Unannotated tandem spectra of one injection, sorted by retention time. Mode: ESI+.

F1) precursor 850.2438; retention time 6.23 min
850.2447 | 999
355.0689 | 355
371.1005 | 266
445.1193 | 158
815.2087 | 133
429.0882 | 126
281.0500 | 70
341.0168 | 69
503.1053 | 49
519.1359 | 30
297.0835 | 29
223.0646 | 29
577.1236 | 29
267.0007 | 21

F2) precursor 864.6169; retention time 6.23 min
806.5643 | 999
846.6246 | 255
184.0728 | 174
782.5607 | 61
829.6408 | 39
518.3040 | 35
669.4235 | 32

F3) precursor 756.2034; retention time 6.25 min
184.0728 | 999
367.3329 | 251
369.3499 | 192
370.3524 | 154
736.5787 | 129
720.5650 | 105
368.3380 | 105
734.5422 | 104
732.5543 | 76
721.5663 | 68
721.4829 | 53
641.5132 | 43
739.5884 | 38
735.5447 | 38

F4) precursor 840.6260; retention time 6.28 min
782.5651 | 999
840.6165 | 303
184.0729 | 133
822.6337 | 53

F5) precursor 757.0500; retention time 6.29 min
757.0513 | 999
184.0726 | 844
369.3481 | 706
367.3333 | 604
370.3507 | 222
502.3177 | 188
703.5577 | 182
628.9261 | 153
721.5637 | 143
371.3627 | 110
335.2252 | 105
721.5936 | 92
478.3337 | 67
185.0782 | 62

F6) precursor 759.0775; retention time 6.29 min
184.0737 | 999
125.0010 | 103
185.0761 | 93
756.1323 | 60
86.0987 | 48
184.9625 | 35
496.3373 | 33

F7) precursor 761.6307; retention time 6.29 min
184.0739 | 999
185.0769 | 489
186.0784 | 372
759.1345 | 70
187.0804 | 49

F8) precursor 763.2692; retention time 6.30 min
184.0735 | 999
185.0774 | 527
186.0763 | 464
749.5792 | 362
758.5674 | 327
759.5802 | 300
187.0822 | 225
760.5761 | 207
748.5804 | 138
760.6038 | 87
369.3555 | 85
188.0826 | 80
750.5986 | 69
746.5402 | 69

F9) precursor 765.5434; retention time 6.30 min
580.5347 | 999
765.5488 | 707
579.5303 | 644
748.5500 | 51

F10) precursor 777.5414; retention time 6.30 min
777.5389 | 999
502.3285 | 141
478.3270 | 102
575.4968 | 58
649.4255 | 34
758.5655 | 32
737.4449 | 18
759.5706 | 18
664.2711 | 17
184.0725 | 16
637.4233 | 16
760.5717 | 12
479.3370 | 10
761.5630 | 9

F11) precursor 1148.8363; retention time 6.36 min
758.5622 | 999
1148.8320 | 307
780.5450 | 214
759.5687 | 144
781.5490 | 106
784.5779 | 66
782.5630 | 55
184.0732 | 48

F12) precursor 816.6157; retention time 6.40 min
758.5660 | 999
816.6155 | 285
184.0730 | 144

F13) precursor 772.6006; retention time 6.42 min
369.3510 | 999
184.0729 | 354
719.5543 | 179
737.5655 | 176
351.2150 | 116
333.2066 | 101
370.3545 | 92
369.2260 | 69
755.5742 | 68
371.3591 | 59
701.5423 | 52
759.5652 | 40
315.1952 | 35

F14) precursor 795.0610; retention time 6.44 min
579.5322 | 999
778.5587 | 145
785.5823 | 132
784.5784 | 128
786.5911 | 127
184.0734 | 98
787.5943 | 79
795.0551 | 44
781.5474 | 39

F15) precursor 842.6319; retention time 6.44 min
784.5806 | 999
842.6290 | 285
184.0730 | 101

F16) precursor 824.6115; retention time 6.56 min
824.6094 | 999
766.5700 | 231
184.0731 | 115
806.5852 | 29
577.5201 | 17
369.3536 | 14
764.5531 | 11
525.3737 | 10
765.4775 | 10
807.6113 | 8
507.3638 | 8
551.3918 | 8

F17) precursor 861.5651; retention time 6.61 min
774.5879 | 999
799.5122 | 980
184.0730 | 798
219.1729 | 623
760.5932 | 186
760.5719 | 162
581.3387 | 154
686.3918 | 154
742.4365 | 150
185.0748 | 123
525.2911 | 122
773.5981 | 114
369.3536 | 113
773.5687 | 111

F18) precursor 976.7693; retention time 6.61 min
941.6897 | 999
369.3523 | 974
923.6949 | 448
923.6651 | 413
941.7308 | 383
569.4548 | 268
905.6819 | 233
586.4871 | 199
899.6904 | 187
809.5989 | 178
823.6234 | 172
577.5299 | 162
613.4769 | 148
772.5721 | 139

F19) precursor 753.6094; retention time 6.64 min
370.3533 | 999
369.3510 | 784
718.5442 | 361
736.5554 | 249
700.5359 | 202
694.5102 | 172
349.2014 | 131
570.5196 | 119
478.3294 | 100
367.2120 | 96
367.3374 | 80
331.1874 | 80
368.3381 | 77
161.1309 | 75

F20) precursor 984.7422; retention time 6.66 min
984.7416 | 999
931.6985 | 300
949.6987 | 148
913.6823 | 102
821.4514 | 70
807.5719 | 63
675.4626 | 50
657.4465 | 49
575.4970 | 46
589.4854 | 41
616.2761 | 37
809.6048 | 36
184.0681 | 33
898.5444 | 32

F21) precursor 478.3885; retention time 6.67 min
88.1137 | 999
461.2922 | 138
355.0756 | 61
327.2356 | 58

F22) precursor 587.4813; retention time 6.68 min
370.3557 | 999
369.3540 | 440
587.4836 | 291
570.4576 | 91
135.1162 | 67
148.1186 | 65
175.1507 | 62
161.1338 | 50
147.1196 | 50
201.1102 | 49
215.1754 | 46
523.5258 | 32
230.1958 | 31
398.3837 | 31

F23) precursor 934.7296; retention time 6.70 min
934.7228 | 999
899.6814 | 267
881.6824 | 252
643.4539 | 205
605.4698 | 167
775.5695 | 149
589.4792 | 125
293.2123 | 38
505.3633 | 37
545.3789 | 35
587.4641 | 34
761.5909 | 29
561.3922 | 28
757.5480 | 26

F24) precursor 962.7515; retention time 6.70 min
962.7559 | 999
615.4914 | 174
927.7241 | 146
909.7189 | 144
785.6017 | 96
545.3769 | 87
891.7062 | 75
827.6318 | 66
277.2162 | 49
816.5436 | 45
787.5864 | 44
858.5799 | 43
909.6833 | 42
787.6238 | 42

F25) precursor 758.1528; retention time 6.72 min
184.0733 | 999
370.3536 | 65
369.3513 | 54

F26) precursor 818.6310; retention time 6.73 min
760.5817 | 999
818.6231 | 320
184.0732 | 136

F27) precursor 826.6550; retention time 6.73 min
768.5884 | 999
766.5873 | 876
808.5772 | 455
184.0723 | 329
369.3514 | 136
577.5225 | 78
760.5726 | 67
707.5196 | 48
782.5576 | 44
809.5898 | 43
504.3336 | 42
809.5595 | 35
791.5612 | 31
799.5994 | 31

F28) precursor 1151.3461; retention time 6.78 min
760.5807 | 999
782.5609 | 517
1151.3469 | 508
761.5780 | 404
786.5957 | 144
184.0728 | 76
783.5599 | 75
759.5634 | 33
762.5937 | 31

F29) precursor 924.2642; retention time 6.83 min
924.2660 | 999
355.0692 | 223
371.0992 | 218
429.0858 | 155
445.1176 | 132
889.2221 | 107
341.0168 | 57
281.0491 | 32
519.1422 | 27
503.1050 | 22
266.9995 | 17
837.6112 | 15
299.0621 | 14
359.0271 | 13

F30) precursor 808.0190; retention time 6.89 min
787.5990 | 999
786.5960 | 871
184.0736 | 444
788.6029 | 286
185.0765 | 57

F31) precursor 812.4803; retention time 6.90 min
184.0733 | 999
185.0763 | 424
186.0776 | 169
809.9882 | 141
125.0001 | 36

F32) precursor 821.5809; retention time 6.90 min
810.5959 | 999
184.0733 | 785
812.6039 | 543
787.6005 | 483
811.5991 | 402
813.6045 | 391
788.5974 | 337
786.6031 | 235
814.6092 | 188
649.5112 | 133
185.0767 | 111
773.5113 | 102
789.5925 | 80
808.5772 | 67

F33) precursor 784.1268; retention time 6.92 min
184.0730 | 999
369.3495 | 189
761.5817 | 59
185.0760 | 52
782.5538 | 50
764.6013 | 49
762.5947 | 49
760.5889 | 49
383.3613 | 45
749.5220 | 44
161.1435 | 36

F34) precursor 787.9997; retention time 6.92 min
184.0730 | 999
185.0757 | 357
785.0722 | 163
125.0001 | 91
184.9621 | 48
86.0980 | 38
525.3715 | 38

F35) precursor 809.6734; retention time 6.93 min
184.0732 | 999
750.5083 | 337
626.5167 | 221
786.5967 | 212
787.6039 | 83
788.6038 | 66
749.5029 | 57
604.5319 | 51
789.6068 | 43
625.5167 | 43
791.6391 | 41
649.5095 | 31

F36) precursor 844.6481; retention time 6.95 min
786.5972 | 999
844.6484 | 194
184.0729 | 116

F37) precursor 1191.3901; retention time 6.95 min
786.5961 | 999
810.5967 | 503
787.5978 | 178
1191.3827 | 130
809.5815 | 74
808.5784 | 70
184.0727 | 65
811.6005 | 59

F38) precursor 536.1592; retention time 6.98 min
536.1616 | 999
281.0496 | 711
503.1057 | 357
519.1349 | 290
415.0349 | 207
299.0608 | 165
326.9619 | 145
341.0155 | 101
147.0656 | 79
221.0841 | 58
149.0449 | 58
265.0191 | 39
344.9759 | 29
223.0641 | 24

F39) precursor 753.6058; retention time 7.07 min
370.3542 | 999
369.3506 | 808
736.5533 | 175
718.5471 | 141
349.1982 | 138
367.2072 | 113
385.2047 | 84
350.2029 | 83
700.5325 | 77
331.1886 | 59
368.2110 | 53
332.1914 | 40
147.1163 | 31
161.1321 | 30

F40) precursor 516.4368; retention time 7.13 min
369.3509 | 999
264.2661 | 697
383.3651 | 103
516.4415 | 45
161.1336 | 33

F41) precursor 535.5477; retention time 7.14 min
265.2705 | 999
264.2672 | 973
517.5132 | 248
283.2810 | 141
282.2788 | 132
253.2719 | 85
505.5133 | 84
252.2666 | 78

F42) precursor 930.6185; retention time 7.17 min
930.6315 | 999
895.6649 | 154
913.6845 | 101
534.5267 | 90
895.7120 | 87
877.6725 | 52
601.4757 | 51
657.4393 | 39
812.6059 | 36
762.5811 | 34
59.0634 | 33
870.5897 | 27
877.6373 | 25
552.5311 | 22

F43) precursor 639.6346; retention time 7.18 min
639.6370 | 999
88.1134 | 349
622.3093 | 285
534.5231 | 213
510.1899 | 95
622.4179 | 85
566.3447 | 77
552.5359 | 75
264.2690 | 70
622.3912 | 54
370.3534 | 38
552.5112 | 30
637.5689 | 24
586.5514 | 17

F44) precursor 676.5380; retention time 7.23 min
676.5352 | 999
492.3424 | 239
616.1690 | 136
334.2449 | 94
541.4157 | 82
309.2150 | 43
369.3477 | 43
506.3483 | 36
616.1975 | 23
387.2774 | 23
383.3459 | 19
147.1218 | 17
506.3651 | 15
641.5473 | 14

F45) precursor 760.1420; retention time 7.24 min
184.0729 | 999
741.6240 | 31

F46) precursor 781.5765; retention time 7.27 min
781.5657 | 999
746.5939 | 114
492.3405 | 104
508.3683 | 61
370.3536 | 53
579.5294 | 45
369.3540 | 40
640.5753 | 39
484.3768 | 32
227.1278 | 31
646.4406 | 31
507.3583 | 30
483.3555 | 29
507.3801 | 26

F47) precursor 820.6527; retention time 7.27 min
762.5968 | 999
184.0730 | 146

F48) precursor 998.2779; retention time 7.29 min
998.2819 | 999
371.0997 | 178
355.0679 | 131
429.0867 | 111
445.1183 | 110
963.2476 | 96
503.1031 | 63
281.0510 | 44
341.0148 | 42
519.1364 | 31
266.9975 | 15
359.0275 | 11
725.1567 | 9
221.0815 | 9

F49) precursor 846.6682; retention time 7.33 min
788.6113 | 999
184.0736 | 121

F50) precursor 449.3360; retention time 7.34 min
59.0634 | 999

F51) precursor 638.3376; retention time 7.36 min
621.3083 | 999
369.3507 | 327
638.3351 | 233
509.1839 | 181
565.2523 | 170
473.3918 | 130
490.4017 | 119
529.4523 | 109
529.4760 | 87
279.1130 | 77
621.5172 | 73
283.2604 | 62
161.0969 | 57
367.3435 | 42

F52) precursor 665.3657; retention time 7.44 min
567.2617 | 999
665.3646 | 927
623.3173 | 655
215.1440 | 145
511.1968 | 141
648.5507 | 85
159.0807 | 82
361.0969 | 80
369.3536 | 78
384.3304 | 63
215.0831 | 60
297.1287 | 58
259.0687 | 58
548.5294 | 52

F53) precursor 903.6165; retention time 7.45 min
799.5037 | 999
850.6944 | 915
219.1725 | 669
816.6351 | 330
743.4412 | 233
564.3397 | 206
742.4263 | 129
362.1682 | 111
686.3734 | 111
868.7078 | 104
788.6115 | 97
815.6339 | 92
688.3930 | 91
217.1572 | 88

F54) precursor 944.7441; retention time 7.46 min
944.7419 | 999
909.7149 | 428
891.6967 | 317
615.4905 | 169
627.4577 | 140
827.6282 | 82
631.4883 | 74
787.5999 | 68
369.3476 | 58
927.7135 | 57
554.4514 | 53
873.6974 | 52
809.6242 | 49
391.2813 | 48

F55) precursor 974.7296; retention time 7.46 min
974.7170 | 999
921.6850 | 349
939.6893 | 120
621.4781 | 43
577.5065 | 34
575.4924 | 31
637.4710 | 24
391.2823 | 21
939.7404 | 19
903.6769 | 19
641.4521 | 17
683.4451 | 17
549.4814 | 16
337.2695 | 16

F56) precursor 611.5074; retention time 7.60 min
576.5034 | 999
313.2718 | 337
314.2760 | 328
338.2751 | 300
337.2713 | 271
594.5118 | 81
356.0697 | 55
355.0670 | 40

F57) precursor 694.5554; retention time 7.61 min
694.5561 | 999
579.5320 | 760
575.4989 | 476
383.3282 | 259
677.5427 | 213
421.2936 | 208
397.2922 | 171
369.3464 | 168
659.5469 | 27
663.4501 | 26

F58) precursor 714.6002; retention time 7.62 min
369.3501 | 999
714.5989 | 478
367.3345 | 127
679.5598 | 80
661.5471 | 53
293.2126 | 39
385.3443 | 35
311.2216 | 33
243.2107 | 32

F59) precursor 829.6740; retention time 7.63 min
829.6653 | 999
184.0735 | 134
667.6343 | 113
649.6239 | 64
370.3544 | 17
369.3529 | 15
812.6641 | 14
811.6891 | 11
649.6703 | 9
734.5737 | 9
727.3923 | 9
666.6416 | 8
185.0752 | 8
630.6180 | 8

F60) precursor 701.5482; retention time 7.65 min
701.5405 | 999
383.3294 | 860
369.3490 | 176
683.5268 | 38
333.2055 | 36

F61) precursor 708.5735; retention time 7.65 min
708.5729 | 999
575.4983 | 491
435.3078 | 230
411.3091 | 146
663.4464 | 78
607.3917 | 39
691.5446 | 38
369.3502 | 36
667.2300 | 33
263.2346 | 26
495.2696 | 20
549.4780 | 18
551.3189 | 16

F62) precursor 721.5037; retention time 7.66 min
721.5039 | 999
369.3493 | 103
370.3522 | 100
59.0632 | 71
580.5328 | 48
668.5438 | 39
353.2294 | 36
384.3364 | 16
383.3326 | 14
686.5443 | 13
704.5610 | 12
703.5575 | 11
719.2158 | 10
371.3564 | 7

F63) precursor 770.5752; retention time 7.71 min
770.5734 | 999
369.3497 | 762
735.5356 | 176
753.5443 | 139
752.6295 | 99
367.1926 | 93
385.2015 | 59
370.3515 | 53
717.5328 | 47
349.1816 | 40
685.5522 | 39
161.1333 | 36
243.2131 | 34
147.1170 | 33

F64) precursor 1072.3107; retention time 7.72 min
355.0670 | 999
371.0978 | 989
1037.2590 | 889
445.1139 | 786
429.0840 | 685
664.4550 | 390
503.1056 | 277
665.4661 | 220
341.0156 | 188
281.0488 | 186
663.4453 | 184
813.6851 | 130
415.0259 | 128
184.0753 | 126

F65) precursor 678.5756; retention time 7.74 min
384.3328 | 999
383.3298 | 676
369.3512 | 117
370.3536 | 82
643.5422 | 31

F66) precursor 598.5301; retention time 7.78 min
563.5010 | 999
598.5358 | 265
299.2574 | 149
339.2880 | 126
369.3514 | 97
313.2728 | 61
325.2734 | 52
581.5106 | 39

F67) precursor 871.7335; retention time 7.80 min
813.6782 | 999
871.7263 | 199
184.0727 | 140
811.6529 | 38

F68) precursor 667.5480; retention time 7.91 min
667.5390 | 999
369.3485 | 262
550.6212 | 130
311.2887 | 83
149.1281 | 50
650.5372 | 46
273.2518 | 45
367.3319 | 43
215.1794 | 43
369.3711 | 35
312.2964 | 32
299.2003 | 31
281.1836 | 30
219.2152 | 27

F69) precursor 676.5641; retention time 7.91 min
676.5609 | 999
308.2208 | 337
616.1727 | 139
290.2152 | 72
369.3480 | 71
659.5209 | 23
641.6684 | 19
616.1931 | 19
309.2120 | 18

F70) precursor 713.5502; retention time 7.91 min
369.3490 | 999
370.3555 | 968
345.2084 | 963
327.2067 | 340
678.5546 | 327
411.3584 | 267
468.3751 | 144
696.5513 | 144
696.5873 | 132
552.5094 | 91
161.1317 | 83
147.1189 | 80
368.3350 | 78
309.2037 | 78

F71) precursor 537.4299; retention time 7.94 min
369.3493 | 999
537.4247 | 347
281.0459 | 148
416.0290 | 144
282.0500 | 79
264.2744 | 57
463.4903 | 51
151.0723 | 43
369.3748 | 34
81.0698 | 32

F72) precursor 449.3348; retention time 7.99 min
449.3380 | 999
59.0638 | 392
420.3107 | 138

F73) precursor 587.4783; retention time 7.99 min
552.5013 | 999
369.3493 | 353
587.4769 | 301
314.2757 | 153
313.2744 | 129
570.5033 | 93
370.3521 | 30

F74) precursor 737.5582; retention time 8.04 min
370.3548 | 999
369.3513 | 739
720.5613 | 516
351.2156 | 206
352.2187 | 141
702.5511 | 136
369.2077 | 121
333.2047 | 97
604.5385 | 63
315.1973 | 59
334.2090 | 55
161.1322 | 42
316.1969 | 36
147.1159 | 33

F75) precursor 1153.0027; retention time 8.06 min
369.3521 | 999
558.4868 | 674
577.5152 | 601
1152.9983 | 324
612.5468 | 260
1118.2614 | 162
313.2761 | 97
415.2091 | 90
1118.2994 | 88
595.5203 | 86
339.2841 | 85
762.5935 | 85
541.4606 | 70
375.1033 | 51

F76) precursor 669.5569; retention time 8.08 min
369.3503 | 999
669.5539 | 943
301.2158 | 103
161.1325 | 48
243.2103 | 35
147.1156 | 32
259.2431 | 30

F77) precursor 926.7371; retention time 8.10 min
926.7319 | 999
891.6979 | 235
909.7119 | 130
873.6885 | 117
575.4989 | 90
611.4587 | 72
615.4943 | 53
627.4531 | 36
599.4997 | 34
589.4827 | 27
597.4790 | 25
868.6780 | 22
908.7279 | 21
613.4797 | 21

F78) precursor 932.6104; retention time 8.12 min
932.6114 | 999
219.1743 | 731
879.7287 | 652
876.5524 | 595
255.1365 | 404
897.7368 | 332
820.4925 | 318
311.2010 | 204
199.0748 | 131
764.4288 | 127
659.4401 | 66
575.5007 | 62
915.7027 | 59
708.3624 | 57

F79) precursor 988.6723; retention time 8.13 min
932.6104 | 999
311.1996 | 449
876.5474 | 425
219.1733 | 391
953.7319 | 335
255.1364 | 333
603.5271 | 277
577.5131 | 275
935.7272 | 252
820.4865 | 217
971.7135 | 123
423.3217 | 94
578.5194 | 84
199.0764 | 80

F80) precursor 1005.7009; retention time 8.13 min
1005.6987 | 999
932.6082 | 481
311.1995 | 255
876.5460 | 228
219.1739 | 187
255.1361 | 162
820.4855 | 114
988.6711 | 107
764.4183 | 48
367.2631 | 44
423.3238 | 37
199.0759 | 31

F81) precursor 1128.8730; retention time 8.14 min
738.5980 | 999
369.3506 | 634
1128.8695 | 190
703.5590 | 97
721.5704 | 53
335.2202 | 45
370.3556 | 33
720.5682 | 31
737.5886 | 31

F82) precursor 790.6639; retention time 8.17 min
493.3855 | 999
491.3708 | 977
601.5126 | 746
184.0725 | 385
517.3849 | 342
88.1132 | 292
773.6266 | 240
575.4986 | 134
755.6149 | 85
629.5521 | 72
603.5240 | 58
519.4039 | 52
788.1138 | 39

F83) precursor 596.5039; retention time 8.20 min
369.3503 | 999
596.4971 | 277
578.5826 | 135
561.5265 | 126
579.4718 | 112
211.1358 | 65
259.2424 | 48
147.1166 | 37
561.4665 | 35
337.2738 | 34
161.1289 | 31
263.2306 | 30

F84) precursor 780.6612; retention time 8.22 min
369.3506 | 999
579.5305 | 483
745.6193 | 411
763.6546 | 337
605.5394 | 263
397.3811 | 256
763.5778 | 208
264.2709 | 190
600.5887 | 184
507.3689 | 175
59.0619 | 170
481.3989 | 156
577.5189 | 151
575.4968 | 150

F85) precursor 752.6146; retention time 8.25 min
752.6147 | 999
383.3658 | 693
369.3497 | 216
717.5745 | 67
453.3525 | 64
479.3626 | 59
399.3874 | 41
398.3822 | 41
717.5236 | 36
577.5239 | 32
735.5300 | 32
161.1322 | 29
317.2120 | 29
493.3889 | 27

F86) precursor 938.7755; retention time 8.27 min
391.2830 | 999
548.5010 | 617
475.4142 | 383
419.3506 | 188
149.0230 | 126
279.1592 | 89
531.4703 | 82
408.3100 | 55
167.0340 | 44
903.7166 | 39
575.4970 | 38
261.1449 | 34

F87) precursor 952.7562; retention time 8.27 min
952.7473 | 999
917.7155 | 207
575.4984 | 114
899.7047 | 106
661.4745 | 45
613.4805 | 30
623.5010 | 30
589.4824 | 29
637.4809 | 28
793.5895 | 25
935.7149 | 25
601.5082 | 23
615.4855 | 17
803.6167 | 15

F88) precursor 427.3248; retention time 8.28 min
427.3289 | 999
418.3211 | 423
264.2653 | 103
240.0331 | 70
86.0959 | 67
376.3842 | 35
265.2568 | 29
185.1175 | 25
162.9448 | 23
162.9574 | 23

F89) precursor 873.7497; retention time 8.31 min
815.6957 | 999
873.7482 | 162
184.0732 | 144

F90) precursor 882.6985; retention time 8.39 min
882.6878 | 999
847.6780 | 186
822.7072 | 55
184.0700 | 33
369.3459 | 32
523.3936 | 30
571.4701 | 28
847.7397 | 21
547.4644 | 21
864.6862 | 17
837.6879 | 17
567.4269 | 14
865.7053 | 13
834.6862 | 13

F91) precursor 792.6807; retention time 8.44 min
792.6755 | 999
88.1133 | 117
493.3861 | 110
519.4017 | 47
603.5283 | 43
775.6388 | 26
577.5148 | 14
369.3503 | 10
495.4026 | 9
631.5659 | 9
575.5009 | 6

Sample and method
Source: Rattus norvegicus
Method: reversed phase LC-QTOF
Material: plasma
Genotype: low capacity runner
Feeding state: Fast
Time: 52 weeks of diet
Treatment: caloric restriction 40%
Study: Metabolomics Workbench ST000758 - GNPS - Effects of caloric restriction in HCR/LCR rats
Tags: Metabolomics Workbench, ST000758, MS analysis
